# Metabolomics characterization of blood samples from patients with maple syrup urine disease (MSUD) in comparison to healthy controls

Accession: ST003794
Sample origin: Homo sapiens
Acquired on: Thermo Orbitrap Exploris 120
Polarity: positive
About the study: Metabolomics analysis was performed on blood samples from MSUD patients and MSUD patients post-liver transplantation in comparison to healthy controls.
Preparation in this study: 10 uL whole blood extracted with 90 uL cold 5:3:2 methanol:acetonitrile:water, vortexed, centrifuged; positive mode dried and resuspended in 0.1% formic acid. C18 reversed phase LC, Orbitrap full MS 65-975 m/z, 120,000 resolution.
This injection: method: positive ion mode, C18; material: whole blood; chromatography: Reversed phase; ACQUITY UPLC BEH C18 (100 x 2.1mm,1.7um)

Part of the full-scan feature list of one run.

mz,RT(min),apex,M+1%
102.0916,5.06,1.3e7,-
88.1125,5.06,1.0e7,-
103.1120,5.06,8.2e6,-
151.0280,5.06,8.6e5,-
94.0283,5.07,1.1e6,-
88.1125,5.10,1.1e7,-
84.0952,5.10,2.5e6,-
398.6630,5.11,1.3e6,-
100.0247,5.12,1.2e7,-
149.0477,5.12,1.3e6,-
310.3096,5.12,1.2e6,-
94.0651,5.12,1.0e6,-
143.1065,5.14,9.3e5,-
227.1539,5.15,7.8e5,-
100.0246,5.17,1.1e7,-
94.0652,5.17,9.8e5,-
112.0064,5.18,3.8e6,-
323.2165,5.19,2.6e6,-
242.0572,5.19,1.7e6,-
89.5453,5.19,1.1e6,-
79.0421,5.19,8.0e5,-
129.1274,5.20,9.7e5,-
102.0916,5.21,1.3e7,-
103.1120,5.21,8.2e6,-
83.0362,5.22,1.4e6,-
100.0246,5.23,1.3e7,15
88.1125,5.23,1.2e7,-
146.0297,5.23,2.0e6,-
94.0419,5.23,1.1e6,-
333.2008,5.23,7.9e5,-
104.0624,5.24,1.5e6,-
238.0891,5.24,5.5e6,15
88.1125,5.25,1.2e7,-
171.1489,5.25,8.4e6,9
88.0761,5.26,6.9e6,6
102.0222,5.27,2.5e6,-
170.0746,5.29,8.0e5,-
104.0609,5.30,2.6e6,-
251.0011,5.30,9.0e5,-
775.7462,5.30,8.6e5,122
